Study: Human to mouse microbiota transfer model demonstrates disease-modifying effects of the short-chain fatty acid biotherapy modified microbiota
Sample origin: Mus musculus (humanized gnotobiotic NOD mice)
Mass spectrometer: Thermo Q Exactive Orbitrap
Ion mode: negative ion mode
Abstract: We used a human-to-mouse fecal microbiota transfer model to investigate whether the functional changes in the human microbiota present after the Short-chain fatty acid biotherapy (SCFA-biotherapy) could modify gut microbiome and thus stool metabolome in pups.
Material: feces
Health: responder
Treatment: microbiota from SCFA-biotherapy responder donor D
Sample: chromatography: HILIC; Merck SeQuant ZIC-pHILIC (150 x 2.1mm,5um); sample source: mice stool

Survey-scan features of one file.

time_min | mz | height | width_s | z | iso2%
4.71 | 245.6444 | 9.7e5 | 6 | - | -
4.72 | 595.2671 | 3.3e6 | 10 | 2 | -
4.72 | 583.2887 | 3.1e6 | 24 | - | -
4.72 | 547.2768 | 3.0e6 | 7 | - | -
4.72 | 373.1682 | 2.7e6 | 14 | - | -
4.72 | 324.1573 | 2.5e6 | 9 | - | -
4.72 | 304.1177 | 2.5e6 | 15 | - | -
4.72 | 183.1025 | 2.5e6 | 7 | - | -
4.72 | 383.2070 | 2.4e6 | 6 | - | -
4.72 | 654.2986 | 2.3e6 | 8 | - | -
4.72 | 241.1145 | 2.3e6 | 5 | - | -
4.72 | 552.2682 | 2.3e6 | 11 | - | -
4.72 | 200.5939 | 2.2e6 | 6 | - | -
4.72 | 197.1182 | 2.2e6 | 24 | - | -
4.72 | 620.3001 | 1.9e6 | 28 | - | -
4.72 | 410.1949 | 1.9e6 | 5 | - | -
4.72 | 319.1300 | 1.7e6 | 6 | - | -
4.72 | 229.1447 | 1.7e6 | 7 | - | -
4.72 | 365.1961 | 1.6e6 | 5 | - | -
4.72 | 279.1546 | 1.5e6 | 6 | - | -
4.72 | 450.2970 | 1.4e6 | 8 | - | -
4.72 | 128.0841 | 1.4e6 | 5 | - | -
4.72 | 235.6189 | 9.4e5 | 5 | - | -
4.74 | 421.2593 | 3.2e6 | 6 | - | -
4.74 | 391.1792 | 2.9e6 | 13 | - | -
4.74 | 380.1752 | 2.7e6 | 31 | - | -
4.74 | 293.1328 | 2.7e6 | 7 | - | -
4.74 | 371.2435 | 2.5e6 | 24 | - | -
4.74 | 299.1858 | 2.4e6 | 7 | - | -
4.74 | 340.1875 | 2.4e6 | 24 | - | -
4.74 | 535.4733 | 2.3e6 | 6 | - | -
4.74 | 271.1549 | 2.2e6 | 9 | - | -
4.74 | 323.6586 | 2.1e6 | 5 | - | -
4.74 | 408.1484 | 2.0e6 | 5 | - | -
4.74 | 185.1180 | 1.8e6 | 8 | - | -
4.74 | 211.0980 | 1.7e6 | 8 | - | -
4.74 | 391.2122 | 1.7e6 | 12 | - | -
4.74 | 401.2177 | 1.7e6 | 6 | - | -
4.74 | 425.2181 | 1.6e6 | 11 | - | -
4.74 | 287.1856 | 1.5e6 | 6 | - | -
4.74 | 329.1973 | 1.4e6 | 8 | - | -
4.74 | 292.1244 | 1.2e6 | 14 | - | -
4.75 | 298.1334 | 2.9e6 | 5 | - | -
4.75 | 150.0972 | 2.8e6 | 8 | - | -
4.75 | 275.1313 | 2.5e6 | 7 | - | -
4.75 | 490.2182 | 1.8e6 | 12 | - | -
4.75 | 244.6059 | 1.2e6 | 6 | - | -
4.77 | 375.2915 | 1.5e6 | 15 | - | -
4.78 | 503.2517 | 1.3e6 | 9 | - | -
4.78 | 493.2951 | 1.2e6 | 6 | - | -
4.80 | 361.1798 | 1.1e6 | 6 | - | -
4.80 | 472.3511 | 9.6e5 | 12 | - | -
4.80 | 297.0401 | 7.0e5 | 11 | - | -
4.81 | 225.1606 | 1.4e6 | 7 | - | -
4.83 | 398.1629 | 9.9e5 | 5 | - | -
4.83 | 557.3297 | 9.1e5 | 8 | - | -
4.84 | 235.1702 | 1.3e6 | 11 | - | -
4.84 | 449.3275 | 1.1e6 | 8 | - | -
4.86 | 374.2080 | 8.9e5 | 10 | - | -
4.87 | 580.3233 | 1.6e6 | 5 | - | -
4.87 | 454.2833 | 8.2e5 | 8 | - | -
4.89 | 165.0555 | 1.5e6 | 15 | - | -
4.89 | 490.3609 | 1.2e6 | 10 | - | -
4.90 | 373.1418 | 7.8e5 | 9 | - | -
4.90 | 457.3421 | 4.9e5 | 6 | - | -
4.92 | 283.1977 | 1.4e6 | 15 | - | -
4.92 | 293.1757 | 1.4e6 | 13 | - | -
4.92 | 283.1039 | 1.1e6 | 9 | - | -
4.92 | 376.2951 | 1.1e6 | 5 | - | -
4.92 | 475.3710 | 1.0e6 | 13 | - | -
4.92 | 271.0505 | 9.0e5 | 9 | - | -
4.93 | 504.3401 | 1.3e6 | 22 | - | -
4.93 | 166.0541 | 9.7e5 | 11 | - | -
4.95 | 179.0348 | 1.5e6 | 12 | - | -
4.95 | 355.2856 | 1.2e6 | 5 | - | -
4.95 | 185.1056 | 1.1e6 | 8 | - | -
4.95 | 100.9854 | 1.1e6 | 13 | - | -
4.95 | 269.0302 | 9.0e5 | 8 | - | -
4.95 | 533.3099 | 9.0e5 | 5 | - | -
4.96 | 433.3315 | 1.1e6 | 14 | - | -
4.98 | 291.0540 | 1.4e6 | 29 | - | -
4.98 | 1059.4973 | 1.3e6 | 11 | - | -
4.98 | 552.2652 | 1.1e6 | 9 | - | -
4.99 | 365.2330 | 1.7e6 | 13 | - | -
4.99 | 458.2758 | 1.4e6 | 10 | - | -
4.99 | 425.2904 | 1.3e6 | 7 | - | -
4.99 | 327.1566 | 1.1e6 | 6 | - | -
5.01 | 357.1664 | 3.3e6 | 9 | - | -
5.01 | 379.2119 | 2.9e6 | 13 | - | -
5.01 | 367.2120 | 2.7e6 | 11 | - | -
5.01 | 358.1414 | 2.7e6 | 11 | - | -
5.01 | 261.1271 | 2.4e6 | 6 | - | -
5.01 | 390.1667 | 2.4e6 | 10 | - | -
5.01 | 325.1410 | 2.4e6 | 15 | - | -
5.01 | 522.2456 | 2.2e6 | 10 | - | -
5.01 | 127.0763 | 2.0e6 | 5 | - | -
5.01 | 360.1551 | 2.0e6 | 12 | - | -
5.01 | 314.2085 | 1.9e6 | 9 | - | -
5.01 | 279.0871 | 1.8e6 | 22 | - | -
5.01 | 417.2480 | 1.7e6 | 6 | - | -
5.01 | 257.1147 | 1.6e6 | 11 | - | -
5.01 | 309.1462 | 1.6e6 | 7 | - | -
5.01 | 192.1080 | 1.6e6 | 5 | - | -
5.01 | 378.2020 | 1.5e6 | 9 | - | -
5.01 | 377.1967 | 1.5e6 | 6 | - | -
5.01 | 466.1953 | 1.4e6 | 5 | - | -
5.01 | 323.1615 | 1.3e6 | 11 | - | -
5.01 | 333.1470 | 1.3e6 | 12 | - | -
5.01 | 342.1009 | 1.2e6 | 5 | - | -
5.01 | 227.0924 | 1.2e6 | 27 | - | -
5.01 | 347.2073 | 1.1e6 | 5 | - | -
5.01 | 379.1501 | 1.0e6 | 5 | - | -
5.01 | 195.0775 | 1.0e6 | 13 | - | -
5.01 | 361.1821 | 1.0e6 | 10 | - | -
5.02 | 408.1480 | 3.3e6 | 5 | - | -
5.02 | 383.2081 | 3.2e6 | 6 | - | -
5.02 | 255.1602 | 3.1e6 | 6 | - | -
5.02 | 299.1860 | 3.0e6 | 5 | - | -
5.02 | 293.1333 | 3.0e6 | 5 | - | -
5.02 | 272.0927 | 3.0e6 | 15 | - | -
5.02 | 403.2332 | 3.0e6 | 6 | - | -
5.02 | 265.1444 | 2.9e6 | 11 | - | -
5.02 | 327.1806 | 2.9e6 | 5 | - | -
5.02 | 143.1076 | 2.9e6 | 9 | - | -
5.02 | 103.0398 | 2.9e6 | 5 | - | -
5.02 | 266.1271 | 2.8e6 | 8 | - | -
5.02 | 387.2386 | 2.8e6 | 9 | - | -
5.02 | 243.1243 | 2.7e6 | 6 | - | -
5.02 | 389.2533 | 2.6e6 | 6 | - | -
5.02 | 287.1862 | 2.6e6 | 5 | - | -
5.02 | 394.1976 | 2.5e6 | 5 | - | -
5.02 | 244.6058 | 2.4e6 | 5 | - | -
5.02 | 227.1037 | 2.4e6 | 6 | - | -
5.02 | 318.1512 | 2.3e6 | 5 | - | -
5.02 | 128.0841 | 2.3e6 | 5 | - | -
5.02 | 356.1826 | 2.3e6 | 8 | - | -
5.02 | 353.1963 | 2.3e6 | 10 | - | -
5.02 | 363.1541 | 2.2e6 | 9 | - | -
5.02 | 211.0974 | 2.2e6 | 7 | - | -
5.02 | 364.1865 | 2.1e6 | 11 | - | -
5.02 | 203.0835 | 2.1e6 | 11 | - | -
5.02 | 336.1562 | 2.1e6 | 5 | - | -
5.02 | 241.1446 | 2.0e6 | 8 | - | -
5.02 | 275.1865 | 2.0e6 | 6 | - | -
5.02 | 319.2124 | 2.0e6 | 6 | - | -
5.02 | 329.1969 | 1.9e6 | 8 | - | -
5.02 | 173.1183 | 1.9e6 | 5 | - | -
5.02 | 363.2375 | 1.9e6 | 5 | - | -
5.02 | 200.0928 | 1.9e6 | 22 | - | -
5.02 | 332.1177 | 1.9e6 | 6 | - | -
5.02 | 253.1194 | 1.8e6 | 7 | - | -
5.02 | 219.5875 | 1.8e6 | 5 | - | -
5.02 | 313.1656 | 1.8e6 | 8 | - | -
5.02 | 381.1921 | 1.8e6 | 11 | - | -
5.02 | 244.1151 | 1.8e6 | 9 | - | -
5.02 | 432.2415 | 1.7e6 | 8 | - | -
5.02 | 323.6592 | 1.7e6 | 5 | - | -
5.02 | 377.1714 | 1.7e6 | 7 | - | -
5.02 | 408.2079 | 1.6e6 | 7 | - | -
5.02 | 303.2175 | 1.6e6 | 5 | - | -
5.02 | 306.1235 | 1.6e6 | 11 | - | -
5.02 | 361.1402 | 1.5e6 | 11 | - | -
5.02 | 213.1130 | 1.5e6 | 11 | - | -
5.02 | 408.1777 | 1.4e6 | 5 | - | -
5.02 | 435.1777 | 1.4e6 | 6 | - | -
5.02 | 185.1183 | 1.4e6 | 10 | - | -
5.02 | 120.0123 | 1.3e6 | 5 | - | -
5.02 | 397.2060 | 1.3e6 | 11 | - | -
5.02 | 244.0970 | 1.3e6 | 5 | - | -
5.02 | 272.1358 | 1.2e6 | 5 | - | -
5.02 | 415.1870 | 1.2e6 | 8 | - | -
5.02 | 283.0831 | 1.1e6 | 18 | - | -
5.02 | 396.1785 | 1.1e6 | 5 | - | -
5.02 | 500.2710 | 1.0e6 | 14 | - | -
5.02 | 436.1999 | 9.0e5 | 12 | - | -
5.04 | 271.1293 | 3.2e6 | 8 | - | -
5.04 | 115.0763 | 3.1e6 | 9 | - | -
5.04 | 393.1662 | 2.7e6 | 11 | - | -
5.04 | 157.0868 | 2.5e6 | 7 | - | -
5.04 | 425.2184 | 2.3e6 | 6 | - | -
5.04 | 339.1795 | 2.2e6 | 8 | - | -
5.04 | 357.2139 | 2.2e6 | 9 | - | -
5.04 | 301.1651 | 2.1e6 | 5 | - | -
5.04 | 287.1495 | 2.1e6 | 25 | - | -
5.04 | 316.1867 | 2.1e6 | 10 | - | -
5.04 | 465.3228 | 2.1e6 | 8 | - | -
5.04 | 263.1403 | 2.1e6 | 6 | - | -
5.04 | 276.6386 | 2.0e6 | 5 | - | -
5.04 | 289.1655 | 1.9e6 | 17 | - | -
5.04 | 202.0756 | 1.9e6 | 6 | - | -
5.04 | 533.2603 | 1.9e6 | 4 | - | -
5.04 | 199.0975 | 1.9e6 | 8 | - | -
5.04 | 269.1761 | 1.8e6 | 4 | - | -
5.04 | 312.1573 | 1.8e6 | 5 | - | -
5.04 | 503.2498 | 1.7e6 | 5 | - | -
5.04 | 246.1114 | 1.7e6 | 5 | - | -
5.04 | 261.1706 | 1.7e6 | 6 | - | -
5.04 | 539.2499 | 1.7e6 | 9 | - | -
5.04 | 193.0702 | 1.6e6 | 8 | - | -
5.04 | 179.1000 | 1.6e6 | 8 | - | -
